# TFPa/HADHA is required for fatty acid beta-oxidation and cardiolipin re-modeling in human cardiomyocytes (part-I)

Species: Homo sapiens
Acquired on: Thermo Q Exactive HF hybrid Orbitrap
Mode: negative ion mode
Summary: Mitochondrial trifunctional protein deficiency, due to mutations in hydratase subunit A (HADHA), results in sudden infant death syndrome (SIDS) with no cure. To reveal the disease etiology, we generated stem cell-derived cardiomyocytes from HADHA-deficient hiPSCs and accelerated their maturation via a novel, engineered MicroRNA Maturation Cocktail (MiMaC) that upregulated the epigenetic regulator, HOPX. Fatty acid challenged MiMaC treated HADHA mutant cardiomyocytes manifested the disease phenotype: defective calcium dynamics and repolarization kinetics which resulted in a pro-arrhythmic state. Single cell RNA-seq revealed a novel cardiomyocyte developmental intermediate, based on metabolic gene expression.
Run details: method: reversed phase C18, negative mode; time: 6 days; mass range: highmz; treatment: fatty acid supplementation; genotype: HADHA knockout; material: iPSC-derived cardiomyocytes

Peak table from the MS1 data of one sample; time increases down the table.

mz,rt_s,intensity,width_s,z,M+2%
1301.0875,355,5.1e4,2,-,-
1499.1173,355,4.7e4,5,-,-
1581.1600,355,4.7e4,3,-,-
1617.1914,355,4.3e4,3,-,-
1614.1851,355,4.3e4,3,-,-
1373.0822,355,4.0e4,3,1,-
1577.1612,355,2.7e4,2,1,-
1462.1799,355,7.0e4,3,1,-
1629.2529,355,6.7e4,3,1,-
1576.2759,355,6.7e4,3,1,50
1567.1796,355,6.3e4,2,-,-
1606.1692,355,6.0e4,3,1,-
1399.8667,355,3.5e4,3,1,-
1655.2700,355,3.3e4,2,1,65
1388.8725,355,2.3e4,3,-,-
1389.8428,355,2.1e4,3,1,60
1433.1063,355,2.0e4,3,-,-
1602.2940,355,2.7e4,3,1,52
1595.1341,355,4.9e4,3,-,-
1615.2468,355,2.5e4,2,-,-
1327.8464,356,5.5e4,4,-,-
1620.1588,356,3.6e4,3,1,-
1562.2493,356,2.3e4,1,1,61
1461.1722,356,1.1e5,4,-,-
1570.1280,356,7.1e4,3,-,-
1528.1881,356,6.1e4,2,1,-
1277.0876,356,4.2e4,4,-,-
1328.8484,356,4.2e4,4,-,-
1609.1885,356,3.2e4,2,-,-
1645.2500,356,1.8e4,4,1,-
1632.2145,356,6.9e4,2,1,-
1618.1992,356,5.4e4,4,1,-
1594.1312,356,4.6e4,4,-,-
1387.8677,356,2.7e4,3,-,-
1592.1421,356,2.2e4,1,-,-
1525.1513,356,1.8e4,1,-,-
1661.2425,356,3.5e4,3,1,-
1636.2018,356,3.7e4,2,-,-
1612.1483,356,2.9e4,2,1,-
1465.1400,357,9.4e4,3,-,-
1565.2220,357,7.9e4,2,1,55
1647.2364,357,3.6e4,2,1,52
1658.2452,357,2.7e4,2,-,-
1462.1188,357,1.1e5,3,1,-
1466.1483,357,3.9e4,3,1,-
1637.1914,357,3.1e4,3,-,-
1659.2401,357,2.9e4,2,1,-
1571.1369,358,8.4e4,4,-,-
1650.1895,358,8.2e4,3,1,49
1550.1355,358,3.8e4,8,1,-
1497.9053,358,3.2e4,4,1,-
1591.2360,358,2.7e4,3,1,104
1602.1757,358,2.6e4,4,-,-
1653.1684,358,2.5e4,3,-,-
1604.1828,358,2.5e4,6,-,-
1732.1934,358,1.6e4,3,1,61
1586.1862,358,6.9e4,3,-,-
1667.1834,358,3.6e4,4,1,-
1575.1257,358,2.1e4,6,-,-
1587.1892,358,3.4e4,2,-,-
1518.1680,359,2.2e4,5,-,-
1601.1392,359,1.7e4,4,-,-
1597.1552,359,6.5e4,3,1,-
1699.2642,359,2.7e4,2,1,64
1623.1675,359,2.2e4,5,-,-
1663.2031,359,2.2e4,3,-,-
1616.2257,359,2.1e4,3,-,-
1617.2507,359,9.0e4,3,1,47
1676.2071,359,7.2e4,3,1,54
1690.2246,359,5.3e4,3,1,73
1561.2090,359,4.9e4,2,1,-
1354.1240,359,4.5e4,3,1,42
1265.8465,359,2.9e4,4,1,-
1603.1793,359,2.4e4,6,-,-
1589.2359,359,2.0e4,3,1,-
1713.2783,359,1.9e4,3,1,70
1680.1711,359,1.7e4,3,-,-
1619.2483,360,2.7e4,2,-,-
1630.2058,360,1.9e4,6,-,-
1605.2393,360,1.1e5,3,1,65
1643.2654,360,1.1e5,3,-,-
1567.1880,360,5.8e4,2,-,-
1526.1516,360,4.5e4,6,-,-
1613.1555,360,4.0e4,2,-,-
1725.2762,360,2.7e4,3,1,55
1518.0796,360,4.8e4,2,1,-
1396.1345,360,3.5e4,2,1,53
1628.1973,360,2.3e4,7,1,-
1644.2716,360,1.0e5,4,1,19
1552.1646,360,4.3e4,6,-,-
1642.2456,360,2.8e4,3,-,-
1528.1594,360,2.7e4,6,-,-
1739.2936,360,2.2e4,3,1,-
1500.1278,360,2.1e4,2,-,-
1553.1965,362,1.2e5,4,1,50
1590.1505,362,1.0e5,6,1,52
1586.1062,362,8.1e4,5,-,-
1717.2420,362,7.0e4,5,1,-
1534.1208,362,4.7e4,4,-,-
1416.0967,362,4.0e4,5,-,-
1508.1072,362,3.3e4,3,1,94
1345.1136,362,2.5e4,2,-,-
1267.8668,362,1.8e4,5,-,-
1321.1038,362,5.7e4,3,1,-
1568.1476,362,4.0e4,3,1,-
1689.2161,362,2.2e4,7,-,-
1346.1161,362,1.9e4,3,-,-
1593.1659,362,1.9e4,4,-,-
1511.1090,362,1.7e4,2,-,-
1587.1138,363,9.8e4,5,-,-
1415.0939,363,4.8e4,4,-,-
1714.1480,363,2.2e4,5,1,-
1619.1503,363,1.8e4,5,-,-
1555.9225,363,1.7e4,2,1,-
1702.2212,363,1.0e5,5,1,62
1662.2512,363,9.8e4,3,1,-
1624.1433,363,9.7e4,5,1,66
1664.1896,363,7.5e4,9,1,64
1716.2431,363,7.3e4,5,-,-
1484.1064,363,6.8e4,4,1,-
1535.1219,363,5.0e4,5,-,-
1502.1551,363,5.0e4,4,1,42
1487.1257,363,3.8e4,4,-,-
1719.2280,363,3.1e4,7,-,-
1587.2166,363,3.1e4,3,-,-
1381.9563,363,3.1e4,4,1,-
1613.2222,363,3.0e4,2,-,-
1688.2145,363,2.6e4,6,-,-
1417.1006,363,2.5e4,5,1,-
1268.8733,363,2.2e4,4,-,-
1556.4022,363,1.9e4,4,1,-
1557.3570,363,1.8e4,3,-,-
1525.1296,364,4.6e4,6,-,-
1642.1398,364,4.2e4,5,-,-
1706.1492,364,2.3e4,6,1,-
1646.2358,364,7.9e4,4,1,59
1720.1752,364,2.3e4,5,1,-
1614.1176,364,3.9e4,6,1,-
1613.2000,364,2.1e4,2,-,-
1596.1651,365,1.8e4,6,-,-
1643.1328,365,2.1e4,4,-,-
1728.2407,365,2.1e4,3,1,67
1574.1382,365,4.3e4,3,1,64
1656.1332,365,2.0e4,2,1,42
1588.1488,366,1.1e5,3,1,-
1446.0916,366,6.8e4,3,1,46
1530.2009,366,4.3e4,3,-,-
1210.8057,366,2.3e4,3,1,-
1277.8440,366,2.0e4,5,1,-
1570.1242,366,1.8e4,3,-,-
1537.1019,366,4.5e4,5,-,-
1592.1000,366,2.4e4,2,1,-
1471.0914,366,3.2e4,8,-,-
1441.0968,366,7.2e4,2,-,-
1469.0739,366,2.6e4,3,-,-
1365.0779,366,1.9e4,4,-,-
1617.1505,366,2.2e4,2,1,-
1542.0756,366,2.2e4,2,1,-
1534.1743,366,1.2e5,4,-,-
1516.1730,366,8.6e4,1,1,38
1211.7468,366,8.1e4,3,1,-
1614.1720,366,5.5e4,3,1,57
1536.0966,366,5.0e4,6,-,-
1529.1972,366,4.6e4,6,-,-
1470.0893,366,4.0e4,5,-,-
1480.1207,366,3.3e4,4,-,-
1468.0714,366,3.0e4,2,-,-
1598.1639,366,2.7e4,5,1,99
1442.1028,366,2.5e4,3,-,-
1366.0806,366,2.2e4,3,1,21
1531.2105,366,2.0e4,5,-,-
1449.1024,366,1.7e4,2,-,-
1240.7849,367,4.4e4,6,-,-
1481.1229,367,2.8e4,5,-,-
1623.1801,367,2.4e4,4,-,-
1649.1962,367,2.6e4,3,-,-
1239.7812,368,5.8e4,6,-,-
1563.2223,368,4.0e4,3,-,-
1570.0769,368,2.8e4,2,1,-
1622.1756,368,2.6e4,3,-,-
1576.0814,368,2.4e4,3,1,-
1562.0928,368,2.2e4,2,-,-
1434.0897,368,2.1e4,4,1,-
1568.0895,368,1.9e4,3,1,-
1481.9084,368,1.7e4,3,1,48
1542.1809,368,1.1e5,7,1,-
1550.1928,368,6.8e4,3,1,47
1648.1901,368,3.2e4,2,-,-
1578.0693,368,3.0e4,4,1,-
1610.1043,368,2.8e4,3,-,-
1482.1205,368,2.1e4,6,-,-
1613.0772,368,1.8e4,2,-,-
1650.1961,368,1.8e4,4,-,-
1342.1052,368,1.7e4,2,1,-
1568.1908,369,1.0e5,6,-,-
1560.1950,369,8.0e4,4,1,-
1602.1038,369,6.7e4,5,1,91
1611.1096,369,3.6e4,3,1,-
1564.2280,369,3.6e4,4,-,-
1580.0806,369,3.5e4,5,1,39
1678.0879,369,2.3e4,3,1,-
1468.1143,369,7.3e4,3,1,40
1555.2180,369,5.0e4,3,1,55
1334.0982,369,4.1e4,4,1,-
1504.1127,369,3.8e4,6,1,-
1576.2024,369,3.6e4,4,1,-
1505.1981,369,3.5e4,4,-,-
1544.1979,369,3.3e4,3,-,-
1483.0984,369,2.1e4,4,-,-
1241.7868,369,1.9e4,5,-,-
1379.9907,369,2.8e4,10,-,-
1596.0876,370,8.1e4,5,1,50
1499.3498,370,2.9e4,3,-,-
1499.3054,370,2.4e4,2,-,-
1479.9854,370,2.2e4,30,-,-
1490.3388,370,1.9e4,4,1,-
1535.0991,370,1.7e4,3,-,-
1460.1069,370,8.2e4,3,1,45
1280.0876,370,4.6e4,2,1,28
1400.0998,370,4.0e4,6,-,-
1671.0874,370,2.3e4,2,1,-
1365.9653,370,1.8e4,3,-,-
1578.2155,370,1.7e4,4,-,-
1565.2282,370,1.7e4,3,-,-
1336.1044,370,1.2e5,3,1,41
1392.0939,370,5.9e4,5,1,-
1588.0841,370,5.8e4,5,1,46
1569.1993,370,5.4e4,4,1,-
1486.1175,370,3.0e4,3,-,-
1498.9003,370,2.4e4,3,-,-
1348.1131,370,2.3e4,3,1,70
1910.3130,370,1.9e4,5,-,-
1419.0369,370,1.7e4,3,-,-
1294.1016,371,2.1e4,3,1,-
1502.1886,372,1.2e5,2,1,-
1542.1426,372,8.9e4,3,-,-
1477.8765,372,8.0e4,4,1,40
1535.1990,372,7.8e4,4,-,-
1536.1266,372,7.6e4,3,1,-
1594.0972,372,5.0e4,5,1,-
1391.0907,372,4.4e4,5,-,-
1584.1973,372,4.3e4,2,1,42
1399.0925,372,4.0e4,5,-,-
1543.1236,372,2.8e4,3,-,-
1401.1066,372,2.7e4,5,1,-
1935.3255,372,2.6e4,2,1,73
1591.1770,372,2.6e4,2,1,-
1670.0919,372,2.4e4,6,-,-
1495.8342,372,2.0e4,2,-,-
1302.1076,372,1.9e4,2,-,-
1587.1324,372,1.6e4,2,-,-
1909.3081,372,1.6e4,8,-,-
1404.8434,373,5.5e4,3,-,-
1552.1338,373,4.6e4,4,-,-
1606.0847,373,3.7e4,3,-,-
1628.1144,373,3.1e4,3,-,-
1497.1100,373,2.8e4,3,-,-
1609.1097,373,1.9e4,4,-,-
1944.3330,373,1.8e4,2,-,-
1636.1188,373,1.7e4,4,-,-
1449.8452,373,4.7e4,3,1,-
1420.8648,373,1.7e4,3,-,-
1417.8556,373,1.1e5,4,1,41
1543.2122,373,6.3e4,4,1,72
1262.8102,373,2.6e4,3,2,-
1569.2229,373,2.0e4,1,-,-
1637.1246,373,1.7e4,2,-,-
1554.1245,373,1.3e5,4,1,-
1357.8446,373,1.1e5,4,1,18
1437.8456,373,9.2e4,4,1,39
1403.8388,373,6.9e4,3,-,-
1451.8593,373,6.4e4,3,1,53
1377.8244,373,6.2e4,3,1,35
1392.8421,373,5.8e4,3,1,-
1552.2260,373,5.1e4,2,1,-
1562.1315,373,4.0e4,3,1,76
1583.2478,373,3.6e4,3,-,-
1589.1253,373,3.3e4,2,-,-
1579.2447,373,3.1e4,3,-,-
1423.8256,373,3.0e4,3,1,45
1249.8012,373,3.0e4,2,2,-
1629.1163,373,3.0e4,3,1,-
1405.8470,373,2.8e4,3,1,-
1394.8141,373,2.7e4,2,-,-
1622.1074,373,2.5e4,2,1,-
1561.1561,373,2.3e4,2,-,-
1440.8325,373,2.1e4,2,-,-
1957.3067,373,1.9e4,4,1,51
1264.3139,373,1.9e4,3,-,-
1607.0893,373,1.9e4,8,-,-
1469.8196,373,1.8e4,2,1,-
1426.1193,373,1.7e4,3,1,-
1433.8237,373,1.7e4,3,-,-
1575.2508,374,4.9e4,2,1,-
1600.1675,374,2.8e4,3,1,-
1331.8153,374,2.2e4,2,1,-
1391.8398,374,8.0e4,4,-,-
1577.2487,374,6.5e4,3,1,-
1614.0956,374,2.3e4,4,-,-
1580.1417,374,6.5e4,3,-,-
1609.2685,374,5.2e4,5,1,55
1293.7529,374,2.7e4,3,-,-
1569.2380,374,2.3e4,2,1,-
1659.2402,374,1.7e4,3,1,-
1584.2474,375,3.7e4,2,-,-
1362.8719,375,2.4e4,6,1,-
1427.8152,375,2.4e4,3,1,90
1619.2308,375,2.1e4,6,-,-
1601.2681,375,2.2e4,4,1,89
1294.7559,375,1.7e4,3,1,-
1361.8683,375,3.2e4,5,-,-
1586.2599,375,2.9e4,4,-,-
1237.7631,376,4.9e4,10,1,-
1585.2673,376,3.3e4,3,-,-
1511.1585,376,2.1e4,5,-,-
1587.2511,377,2.5e4,5,1,-
1537.1634,378,3.2e4,4,-,-
1597.1347,378,6.2e4,3,1,-
1665.1233,378,4.4e4,4,-,-
1642.1187,378,3.2e4,6,-,-
1658.1133,378,2.3e4,5,-,-
1648.1301,379,1.9e4,3,-,-
1547.1219,379,1.0e5,5,-,-
1639.1043,379,8.3e4,4,1,52
1596.1306,379,5.9e4,4,-,-
1614.0883,379,5.5e4,5,-,-
1510.1485,379,4.4e4,5,-,-
1643.1299,379,3.6e4,5,1,-
1666.1240,379,3.6e4,4,-,-
1656.1260,379,3.4e4,4,1,-
1599.1545,379,3.1e4,6,1,-
1287.8606,379,1.9e4,4,-,-
1633.0845,379,1.8e4,5,-,-
1654.1205,379,1.8e4,4,1,-
1738.1260,379,1.8e4,4,1,60
1572.1332,379,1.2e5,5,1,-
1576.1607,379,8.2e4,4,1,-
1498.1253,379,5.7e4,4,1,-
1662.1415,379,4.9e4,3,1,86
1630.1055,379,4.3e4,5,-,-
1570.1134,379,4.2e4,4,1,-
1426.1183,379,3.2e4,3,-,-
1618.1107,379,3.1e4,4,1,108
1616.1036,379,3.0e4,6,-,-
1595.1197,379,2.4e4,4,-,-
1590.1004,379,2.3e4,6,-,-
1712.1093,379,2.1e4,4,-,-
1512.1417,379,2.0e4,6,1,-
1604.0795,379,2.0e4,4,-,-
1679.1083,379,1.7e4,4,1,-
1347.8944,379,1.6e4,3,-,-
1531.1203,379,6.6e4,5,-,-
1631.1068,380,4.4e4,4,-,-
1615.0937,380,3.9e4,5,-,-
1622.1179,380,2.7e4,3,1,56
1610.1070,380,2.3e4,3,1,-
1594.1130,380,2.3e4,3,-,-
1605.0883,380,2.0e4,4,-,-
1704.1136,380,1.8e4,3,1,-
1546.1182,380,9.7e4,5,-,-
1638.1081,380,7.3e4,4,-,-
1636.1226,380,6.5e4,4,1,-
1612.0784,380,5.7e4,4,1,-
1617.1142,380,4.0e4,4,-,-
1425.1152,380,3.2e4,4,-,-
1632.0886,380,3.1e4,5,-,-
1399.0958,380,2.6e4,3,1,57
1538.1547,380,2.6e4,5,-,-
1591.1054,380,2.5e4,6,1,-
1218.7935,380,2.4e4,8,-,-
1588.0712,380,2.3e4,4,-,-
1427.1269,380,2.0e4,3,1,-
1540.1634,380,1.9e4,4,-,-
1584.1591,380,5.7e4,5,-,-
1713.1140,380,2.2e4,3,1,-
1667.1267,380,2.0e4,4,-,-
1678.1070,380,1.7e4,4,-,-
1608.1901,380,4.9e4,3,-,-
1569.1403,380,2.7e4,3,-,-
1563.1746,380,2.0e4,4,1,-
1609.1915,381,3.8e4,4,-,-
1912.3543,381,7.5e4,3,1,74
1291.8625,381,5.9e4,4,1,33
1553.2132,381,2.7e4,2,1,-
1518.1902,381,2.5e4,4,1,-
1586.0597,381,1.8e4,4,1,-
1995.3588,381,1.7e4,3,1,49
1209.7797,381,1.6e4,4,1,-
1618.2171,381,5.3e4,3,1,53
1968.3369,381,1.9e4,3,-,-
1886.3388,381,1.1e5,3,1,68
1343.1354,381,8.5e4,2,1,48
1319.1263,381,6.3e4,2,-,-
1585.1584,381,4.4e4,4,1,-
1568.1437,381,2.8e4,3,-,-
1610.2123,381,2.6e4,3,-,-
1543.1140,381,2.3e4,3,-,-
1676.2080,381,1.8e4,2,-,-
1520.1307,382,2.3e4,2,-,-
1969.3456,382,2.3e4,3,1,57
